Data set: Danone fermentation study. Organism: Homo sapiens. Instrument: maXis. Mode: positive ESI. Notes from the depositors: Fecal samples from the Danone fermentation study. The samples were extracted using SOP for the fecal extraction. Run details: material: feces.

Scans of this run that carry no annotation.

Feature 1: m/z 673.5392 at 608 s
267.1220;6
359.2188;40
361.2325;46
362.2399;8
387.2603;12
417.2632;9
418.2618;8
421.3089;6
604.5234;7
669.4929;6
670.4608;7
670.5269;22
671.5217;70
673.5336;100

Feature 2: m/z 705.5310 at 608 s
211.0921;4
226.9482;5
362.2034;4
365.1353;19
377.1972;5
377.2329;10
389.2301;10
639.4984;13
640.5040;8
701.5342;17
702.5367;50
703.5311;54
703.6008;8
705.5296;100

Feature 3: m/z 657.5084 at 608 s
315.1556;5
317.1725;26
318.1768;5
345.2004;2
375.2518;4
401.2682;12
402.2721;2
586.5249;2
653.5364;13
654.5355;60
655.3994;2
655.4939;28
655.5397;29
657.5088;100

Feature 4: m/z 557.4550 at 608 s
100.0765;4
155.1161;5
165.1706;4
170.1212;6
201.0909;13
217.1239;15
218.1258;13
243.1373;6
273.1777;7
274.1846;5
554.4835;16
555.3846;9
555.4425;63
557.4542;100

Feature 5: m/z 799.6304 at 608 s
303.1922;2
485.2856;9
486.2958;3
513.3269;2
519.3475;3
543.3936;2
779.6033;2
795.4989;2
795.5850;9
795.6535;4
796.6148;7
797.4952;2
797.5911;21
799.6261;100

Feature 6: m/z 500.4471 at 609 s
112.0870;22
114.0933;5
295.2413;5
387.3799;5
424.3940;13
425.3971;5
442.4065;93
443.4095;12
483.4399;5
497.3580;5
497.4504;38
498.3886;7
498.4580;29
500.4445;100

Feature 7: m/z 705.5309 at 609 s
363.2145;8
365.1397;18
366.1478;8
391.2372;8
447.2700;7
639.4952;12
651.5762;7
688.5472;10
701.5225;26
701.5631;13
701.8019;9
702.5397;70
703.5405;73
705.5351;100

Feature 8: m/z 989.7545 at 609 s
393.2473;2
513.3224;2
673.5128;3
743.5003;2
785.5861;2
930.4600;2
985.6696;4
985.7545;2
985.7798;3
986.7006;4
986.7592;5
987.7088;8
988.1789;2
989.7458;100

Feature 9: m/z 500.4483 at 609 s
107.0847;6
112.0875;24
386.3844;7
387.3944;8
424.3941;5
425.3802;8
442.4079;53
443.4094;25
444.4245;6
497.3962;7
497.4535;26
498.3959;5
498.4607;22
500.4446;100

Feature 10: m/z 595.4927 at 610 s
130.0625;2
167.0697;2
181.0869;2
216.1797;2
464.3383;2
577.4977;3
579.5178;2
592.4312;3
592.4904;9
593.2481;2
593.4430;5
593.5103;15
593.5767;2
595.4918;100

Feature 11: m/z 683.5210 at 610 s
397.2750;5
401.2633;21
402.2670;9
403.2815;2
662.6083;3
679.5319;3
679.5624;3
680.4841;3
680.5423;8
680.6221;6
681.4406;3
681.5489;20
681.6243;5
683.5215;100

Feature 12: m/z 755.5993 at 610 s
335.2230;2
417.2226;6
443.2853;2
445.2545;3
469.2896;14
470.2914;6
471.2878;3
692.5671;3
751.5997;4
752.5544;5
752.5938;6
753.4648;3
753.5681;28
755.5982;100

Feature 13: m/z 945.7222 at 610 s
337.1066;2
520.3201;2
573.3477;2
730.5254;2
871.5574;2
941.6088;3
941.6704;7
941.7093;7
942.6470;5
942.7620;2
943.6602;11
943.7007;13
943.9993;3
945.7219;100

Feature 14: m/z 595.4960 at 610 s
181.0650;2
246.1575;2
293.2614;2
313.2726;2
327.2020;3
338.1057;2
492.3958;2
535.4379;3
577.5028;3
592.4957;14
593.3866;3
593.5018;11
593.5662;3
595.4935;100

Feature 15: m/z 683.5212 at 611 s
317.1785;2
345.2072;5
366.1423;4
397.2712;2
401.2666;22
402.2709;7
403.2522;5
662.6141;2
679.5524;3
680.4794;3
680.5576;6
681.2228;2
681.5561;22
683.5223;100

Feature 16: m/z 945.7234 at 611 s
181.0847;2
283.2613;1
337.1037;1
437.3343;1
461.2904;1
631.4128;2
632.4177;1
657.4313;2
661.5028;1
941.7037;4
942.7238;6
943.6715;10
943.7137;10
945.7221;100

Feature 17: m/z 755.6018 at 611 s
101.0703;1
417.2304;2
434.2654;1
469.2945;7
470.2997;2
475.3042;2
476.2957;1
499.3605;2
684.5275;1
751.5931;2
752.5283;2
752.6047;4
753.5647;17
755.6006;100

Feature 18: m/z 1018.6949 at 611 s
119.0849;2
820.6213;2
995.1766;5
995.6888;4
1013.7322;2
1014.7400;6
1015.2084;4
1015.5953;2
1015.6464;4
1015.7578;23
1016.1975;2
1016.6315;2
1016.7623;15
1018.7044;100

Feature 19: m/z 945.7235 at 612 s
123.0417;1
193.1232;1
283.2621;1
284.2652;2
443.3480;1
629.4074;1
631.4210;1
689.4740;1
941.6862;6
942.7007;4
942.7815;1
943.7030;10
943.7844;1
945.7266;100

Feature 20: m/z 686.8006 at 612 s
200.1265;2
267.1843;3
345.2086;6
361.2472;3
375.2159;2
389.2474;3
401.2280;5
401.2644;11
402.2702;5
403.2513;7
683.4344;3
683.5250;28
684.5250;11
686.8004;100

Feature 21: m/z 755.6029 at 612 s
150.1262;2
335.2194;2
345.2016;2
417.2253;6
445.2634;2
467.2702;2
469.2956;7
470.2965;2
751.5536;2
751.6013;2
752.5056;2
752.5596;4
753.5753;16
755.6031;100

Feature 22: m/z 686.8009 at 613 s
87.0450;2
101.0715;1
203.1289;1
345.2046;2
346.2044;2
401.2672;4
402.2717;2
403.2479;5
510.8438;1
683.5259;11
684.4432;1
684.5300;8
685.1503;2
686.8026;100

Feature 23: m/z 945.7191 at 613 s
283.2607;1
284.2631;1
365.1385;1
487.3617;1
631.4210;1
633.4300;1
675.5095;1
689.4808;1
941.6894;6
942.5959;1
942.6987;3
943.0261;1
943.7018;9
945.7216;100

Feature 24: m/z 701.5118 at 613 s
327.2256;4
385.2338;6
386.2351;4
387.2451;4
389.2336;4
419.2518;30
420.2608;7
697.5522;11
698.4534;6
698.5593;42
698.9507;6
699.4767;14
699.5509;18
701.5118;100

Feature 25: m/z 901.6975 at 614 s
241.1083;1
245.1014;1
283.2658;2
337.1078;2
419.2521;1
613.4072;3
614.4128;1
615.4216;3
701.5111;3
897.6704;6
898.6744;5
899.6758;13
899.9606;3
901.6946;100

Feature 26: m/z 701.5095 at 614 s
327.2320;5
385.2354;8
386.2384;8
389.2285;4
419.2515;29
420.2576;11
697.5562;14
698.4561;10
698.5589;38
699.4672;7
699.5209;17
699.5570;19
699.9738;5
701.5144;100

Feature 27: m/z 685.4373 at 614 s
683.5324;1
685.4375;100

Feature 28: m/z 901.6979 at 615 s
240.1972;3
241.1956;1
242.2844;2
245.1001;3
337.1052;1
572.4090;1
615.4158;1
701.5124;2
897.6135;2
897.6826;2
898.6731;2
899.6671;7
899.9631;5
901.6989;100

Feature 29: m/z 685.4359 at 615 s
685.4362;100

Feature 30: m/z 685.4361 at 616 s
685.4363;100

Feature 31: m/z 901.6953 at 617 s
242.2841;2
245.0955;1
284.2653;1
419.2542;1
613.4106;1
837.4944;1
897.6440;2
897.6730;2
897.7391;1
898.6749;1
899.6269;3
899.6804;4
899.9515;4
901.6954;100

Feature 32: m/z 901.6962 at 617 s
240.1911;1
241.1021;1
242.2890;1
245.1000;1
283.2650;1
614.4177;1
645.4570;2
701.5115;2
897.6859;2
898.6930;2
899.6348;4
899.6828;5
899.9609;3
901.6987;100

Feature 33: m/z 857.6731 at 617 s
196.1680;1
215.1463;1
283.2609;1
284.2707;1
306.2121;1
501.3172;1
569.3441;2
602.4083;1
853.5068;1
853.6315;3
853.7136;1
854.6302;4
855.6411;6
857.6722;100

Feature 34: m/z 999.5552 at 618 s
337.1051;100
338.1100;21
339.1139;3
685.4381;15
686.4401;7
687.4418;2
995.7131;1
997.7108;2
999.5489;2

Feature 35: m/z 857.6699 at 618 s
283.2627;1
284.2693;1
569.3471;1
570.3537;1
601.4269;1
853.6171;3
853.6585;3
853.7250;1
854.6178;3
854.7263;1
855.6510;5
855.7482;1
855.9119;1
857.6705;100

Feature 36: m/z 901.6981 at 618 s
283.2611;1
284.2675;1
419.2540;1
613.4119;1
615.4244;1
645.4549;1
701.5087;2
702.5142;1
897.6670;2
898.6657;3
899.6423;4
899.6849;5
899.9674;3
901.6974;100

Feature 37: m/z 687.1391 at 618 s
403.2473;1
685.4373;100
687.1396;20

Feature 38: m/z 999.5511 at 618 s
337.1050;100
338.1088;20
339.1169;2
685.4372;17
686.4418;7
687.4397;2
701.5180;1
995.6964;1
997.7238;2
999.5443;1

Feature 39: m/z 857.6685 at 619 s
283.2620;1
284.2652;1
569.3615;1
601.4289;1
853.6282;2
853.7159;1
854.6138;2
854.6498;2
854.6946;2
855.6470;5
857.6679;100

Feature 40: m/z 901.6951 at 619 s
283.2647;1
284.2677;1
419.2534;1
585.3353;1
613.3989;1
615.4099;1
701.5039;3
702.5072;1
897.6525;3
898.6794;3
898.7493;1
899.6776;5
899.9557;2
901.6940;100

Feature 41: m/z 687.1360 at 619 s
403.2450;5
404.2447;1
684.5242;1
685.4348;100
685.5426;2
687.1366;32

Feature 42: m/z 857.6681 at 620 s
283.2631;1
569.3445;1
570.3506;1
601.4283;1
853.6229;3
853.6948;1
853.7299;1
854.6465;2
854.7200;1
855.6423;4
857.6683;100

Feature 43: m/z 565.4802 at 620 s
90.9786;1
158.9665;1
207.0187;1
226.9510;2
430.9162;1
559.1923;1
562.3189;2
562.4359;1
562.5042;1
563.3096;1
563.3748;2
563.4089;2
563.4648;2
565.4797;100

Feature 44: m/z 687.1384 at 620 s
403.2439;6
404.2481;2
683.5234;2
684.5133;1
684.5679;2
685.4351;100
687.1369;49

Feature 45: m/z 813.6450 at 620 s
135.1056;2
150.1274;74
151.1314;8
153.1377;2
499.2715;2
501.2767;3
529.3444;2
701.5123;1
809.6453;1
810.5953;2
810.6481;2
811.5654;5
811.6241;9
813.6419;100

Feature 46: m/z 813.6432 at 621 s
135.1039;1
150.1279;56
151.1313;5
153.1385;1
501.2866;1
529.3514;1
607.4682;1
749.5646;1
809.5945;3
809.6705;1
810.5953;1
810.6483;3
811.6188;7
813.6417;100

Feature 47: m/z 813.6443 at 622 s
150.1278;22
151.1310;2
153.1388;1
283.2659;1
501.2852;1
529.3599;1
742.5290;1
743.5449;1
809.6162;2
809.6901;1
810.6015;1
810.6427;1
811.6158;7
813.6431;100

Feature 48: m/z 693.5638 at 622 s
150.1285;2
349.2007;3
353.2680;4
378.2297;2
385.1928;2
385.2352;22
386.2369;4
413.2812;2
689.5457;3
690.5314;18
691.4578;10
691.4929;7
691.5354;14
693.5662;100

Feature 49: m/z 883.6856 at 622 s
217.1045;5
569.3414;4
572.3593;3
597.4154;3
861.2783;5
861.5945;4
861.9489;2
879.5953;3
879.6678;5
879.9344;3
880.2631;2
880.6246;8
881.6549;10
883.6832;100

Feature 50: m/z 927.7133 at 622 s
226.9507;2
337.1051;2
543.4378;2
643.3796;3
645.3986;3
647.4093;2
857.6690;5
858.6724;3
923.6605;7
924.1406;3
924.6805;4
925.5796;3
925.6747;11
927.7105;100

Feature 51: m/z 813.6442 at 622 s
150.1278;11
151.1325;1
283.2651;1
284.2652;1
460.2740;1
742.5336;1
743.5362;1
809.6042;1
809.6777;1
810.5098;1
810.6147;1
811.4805;1
811.6231;4
813.6432;100

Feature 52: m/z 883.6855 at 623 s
217.1047;3
597.4182;2
599.4532;3
860.9394;3
861.2600;3
879.5976;4
879.6533;4
879.7251;2
879.9289;3
880.2664;3
880.6215;4
880.7053;2
881.6722;10
883.6855;100

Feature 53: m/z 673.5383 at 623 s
317.1740;22
318.1758;5
359.2196;30
360.2205;8
361.2354;100
362.2375;15
363.2348;7
607.4691;6
669.9425;5
670.4474;8
670.5024;7
670.5530;11
671.5237;47
673.5350;88

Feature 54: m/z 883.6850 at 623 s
217.1051;3
569.3464;2
597.4167;3
860.9320;4
861.2634;3
861.6014;6
862.2626;3
879.6043;4
879.6711;4
879.9363;3
880.2634;2
880.6555;4
881.6652;10
883.6843;100

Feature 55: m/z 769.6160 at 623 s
419.2534;8
420.2527;3
483.2734;6
484.2680;2
485.2873;4
485.3366;2
487.2984;4
633.4832;3
765.5673;2
766.5290;3
766.5782;5
767.5486;10
767.5992;20
769.6174;100

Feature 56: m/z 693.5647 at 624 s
383.2234;4
385.2335;12
413.2545;3
441.3181;3
620.3169;3
625.5179;7
689.5262;7
690.4269;4
690.5368;23
691.4498;10
691.4774;10
691.5334;17
691.6765;3
693.5629;100

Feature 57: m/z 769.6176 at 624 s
101.0706;1
283.2625;1
419.2513;2
483.2739;2
485.2917;1
487.3042;2
630.5468;3
631.5469;2
765.5898;2
766.5552;2
766.6156;4
767.5969;11
767.7751;1
769.6177;100

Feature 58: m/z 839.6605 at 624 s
226.9516;3
419.2493;3
521.4565;2
553.3436;2
701.5140;3
703.5436;2
820.5609;2
835.5372;2
835.6085;7
835.6636;2
836.5636;2
836.6154;2
837.6409;8
839.6609;100

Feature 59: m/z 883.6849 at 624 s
217.1035;3
571.3616;3
599.3842;2
813.6711;2
861.2705;2
861.6097;2
861.9285;3
879.6641;4
879.9431;3
880.2725;2
880.6248;3
880.9388;2
881.6593;10
883.6851;100

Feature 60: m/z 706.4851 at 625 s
226.9522;6
233.0733;13
365.1339;11
399.2153;12
419.2586;9
449.2685;5
641.4512;18
686.8003;9
687.1453;9
703.5510;40
704.4783;10
704.5450;22
704.9742;9
706.4846;100

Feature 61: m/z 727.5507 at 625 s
401.2292;48
402.2342;19
663.4918;8
685.4340;50
686.4398;32
706.1467;9
706.4738;6
724.5728;19
724.8132;6
725.1442;6
725.4821;6
725.5905;100
725.8282;7
727.5485;75

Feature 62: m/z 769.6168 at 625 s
283.2599;1
289.1006;1
469.2953;1
483.2666;1
485.2942;1
513.3719;1
630.5413;4
631.5433;1
765.5730;1
765.6252;1
766.5662;2
767.4448;1
767.5985;8
769.6164;100

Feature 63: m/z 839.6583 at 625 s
226.9524;1
233.0762;1
419.2518;1
501.2861;2
557.4022;1
633.4889;1
701.5270;1
769.6435;1
835.6085;3
835.6835;2
836.6138;2
837.6262;7
837.7033;2
839.6587;100

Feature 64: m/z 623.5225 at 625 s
147.1157;1
211.0947;2
212.1002;2
230.1408;2
340.3589;2
343.2288;1
555.4383;2
613.7517;2
619.4741;2
620.3627;4
620.4787;9
621.4191;4
621.5082;10
623.5233;100

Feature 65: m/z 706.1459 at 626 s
87.0457;5
233.0752;13
365.1303;15
389.2283;5
399.2155;6
417.2519;5
641.4503;17
687.1340;4
702.5174;11
702.5886;6
703.5443;24
704.4816;15
704.5562;17
706.1478;100

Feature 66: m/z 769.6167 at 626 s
419.2519;1
513.3773;1
630.5414;2
765.5811;1
766.6006;2
766.6597;1
767.5992;4
769.6164;100

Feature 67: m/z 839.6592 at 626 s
150.1260;2
158.9669;1
226.9538;1
227.9543;1
283.2683;1
529.3438;1
641.4579;1
701.5120;1
820.5593;1
835.6010;3
836.5394;1
836.6407;2
837.6258;5
839.6587;100

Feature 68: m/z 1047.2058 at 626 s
87.0437;5
117.0890;3
371.2375;2
1023.5267;4
1023.6970;4
1024.1992;6
1025.2018;3
1042.7405;2
1043.6774;3
1043.7650;4
1044.7218;6
1045.2255;3
1045.2745;4
1047.2073;100

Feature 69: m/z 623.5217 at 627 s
150.1299;1
318.1714;1
343.2261;2
358.2843;1
537.3684;1
559.5273;1
620.3750;2
620.4724;3
620.5549;1
621.3002;1
621.3741;1
621.4255;2
621.4996;5
623.5234;100

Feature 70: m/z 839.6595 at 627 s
150.1288;1
501.2831;1
529.3129;1
553.3532;1
557.3239;1
701.5098;3
769.6205;1
835.5959;2
835.6636;1
836.6204;2
836.7045;1
837.4843;1
837.6258;5
839.6581;100

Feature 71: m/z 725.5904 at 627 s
233.0754;7
401.2315;5
441.3234;2
443.2778;2
655.4648;9
656.4682;5
663.4604;2
685.4343;8
686.4319;8
721.5550;4
722.5806;6
723.4573;9
723.5734;29
725.5911;100

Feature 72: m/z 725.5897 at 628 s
233.0775;3
401.2317;3
413.2707;3
443.2749;2
655.4643;2
656.4630;4
685.4383;15
686.4415;6
687.4315;2
721.8292;2
722.5859;4
723.4726;3
723.5673;20
725.5923;100

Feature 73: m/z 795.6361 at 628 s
233.0786;2
483.2722;4
485.2916;15
486.2898;6
513.3142;4
747.4753;2
791.5876;3
791.6270;3
792.0289;4
792.6087;3
793.0372;2
793.4956;7
793.6210;9
795.6337;100

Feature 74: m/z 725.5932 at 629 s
233.0758;3
401.2319;2
685.4417;9
686.4368;4
705.4692;2
706.1423;2
706.4834;2
706.8195;2
722.5093;2
722.5600;2
722.6325;2
723.4746;2
723.5662;21
725.5936;100

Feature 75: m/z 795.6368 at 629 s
483.2683;2
485.2894;13
486.2886;6
487.2989;3
513.3207;1
513.3488;1
747.4779;2
792.5408;2
792.5986;2
792.6353;2
793.4291;2
793.4947;9
793.6234;6
795.6336;100

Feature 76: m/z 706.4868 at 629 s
117.0924;3
150.1257;2
226.9565;2
365.1417;5
366.1302;2
385.2303;2
399.2171;3
418.2760;2
690.4665;2
703.5446;12
704.4935;6
704.5754;10
704.9615;2
706.4852;100

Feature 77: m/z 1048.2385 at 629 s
87.0465;4
910.6804;3
1023.7131;7
1024.2201;7
1024.6986;2
1025.7092;3
1044.7327;3
1045.5359;2
1045.6912;6
1045.7720;7
1046.2208;2
1046.2666;3
1046.7052;78
1048.2303;100

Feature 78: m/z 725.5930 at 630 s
233.0759;1
685.3817;1
685.4354;7
686.4431;2
687.4437;1
705.4756;1
705.7952;1
706.1518;3
706.4914;1
706.8210;2
722.5197;1
722.5794;2
723.5724;9
725.5929;100

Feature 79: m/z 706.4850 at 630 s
365.1346;4
385.1927;1
399.2188;2
418.2652;2
687.4781;1
690.1293;1
690.7959;1
702.5280;3
703.4619;2
703.5479;11
703.7272;1
704.5598;5
704.9604;2
706.4861;100

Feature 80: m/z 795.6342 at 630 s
459.3096;1
463.3109;1
483.2787;1
485.2874;10
486.2916;3
513.3246;1
708.8923;1
747.4866;2
791.5790;2
792.5222;1
792.6296;2
793.5029;6
793.6179;7
795.6343;100

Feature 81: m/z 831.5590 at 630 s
226.9456;3
309.2867;10
487.3039;5
543.3281;3
547.3474;2
701.5085;7
763.5721;100
764.5753;55
765.5841;10
785.5602;4
827.6061;8
827.6492;13
828.6372;14
829.6096;19

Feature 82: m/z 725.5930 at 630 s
385.1952;1
417.2599;1
469.3487;1
685.4373;4
686.4375;2
705.8001;1
706.1454;2
706.4874;2
706.8154;1
707.1524;1
722.5219;1
722.5956;1
723.5729;6
725.5930;100

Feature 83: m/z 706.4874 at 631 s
211.0935;1
365.1379;3
366.1408;2
389.2530;1
399.2185;1
418.2560;1
641.5163;2
702.5444;1
703.5388;7
703.8146;1
704.5054;3
704.5424;4
704.9734;2
706.4872;100

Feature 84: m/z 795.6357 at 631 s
483.2725;2
485.2903;8
486.2917;1
513.3246;1
747.5035;1
791.5374;1
791.6104;3
791.6887;1
792.0411;1
792.5672;2
792.6257;1
793.5035;4
793.5980;4
795.6364;100

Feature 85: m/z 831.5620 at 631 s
150.1302;3
226.9566;4
309.2782;10
547.3186;2
551.3449;2
763.5749;100
764.5732;50
765.5770;13
766.5863;4
805.2189;3
827.6309;15
828.5754;7
828.6660;10
829.6223;25

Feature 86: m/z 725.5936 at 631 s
685.4362;3
686.4424;1
705.8044;1
706.1544;1
706.4888;2
706.8237;1
722.5768;1
722.6312;1
723.5715;3
725.5934;100

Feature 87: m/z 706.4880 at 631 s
87.0457;2
365.1418;2
380.2516;2
383.2757;2
427.2827;2
621.4133;2
629.4327;1
641.5173;3
702.5274;1
703.5233;10
704.5513;5
704.8405;2
704.9830;1
706.4879;100

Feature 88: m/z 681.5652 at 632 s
268.1233;3
337.1072;9
338.1208;3
343.1815;3
365.1381;24
366.1383;6
371.2181;3
373.2365;4
678.4166;6
678.4599;4
678.5290;8
679.4490;6
679.5475;43
681.5621;100

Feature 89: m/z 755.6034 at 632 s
217.1038;3
319.2249;3
417.2225;3
429.2609;3
443.2835;3
443.3323;2
471.3061;3
497.3502;3
706.4700;3
751.6090;37
752.6103;34
753.0301;3
753.6143;21
755.6019;100

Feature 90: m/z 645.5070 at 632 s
158.9674;3
301.1796;2
305.1722;11
325.2133;3
333.2049;53
334.2082;12
577.5327;2
582.0562;2
642.1124;3
642.4438;9
642.5191;6
642.7759;2
643.5082;15
645.5109;100

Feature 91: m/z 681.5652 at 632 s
101.0708;2
226.9647;2
267.1209;2
337.1060;9
338.0999;2
365.1351;24
366.1494;4
369.2361;2
678.4261;6
678.5179;8
679.3298;2
679.4284;3
679.5477;32
681.5677;100
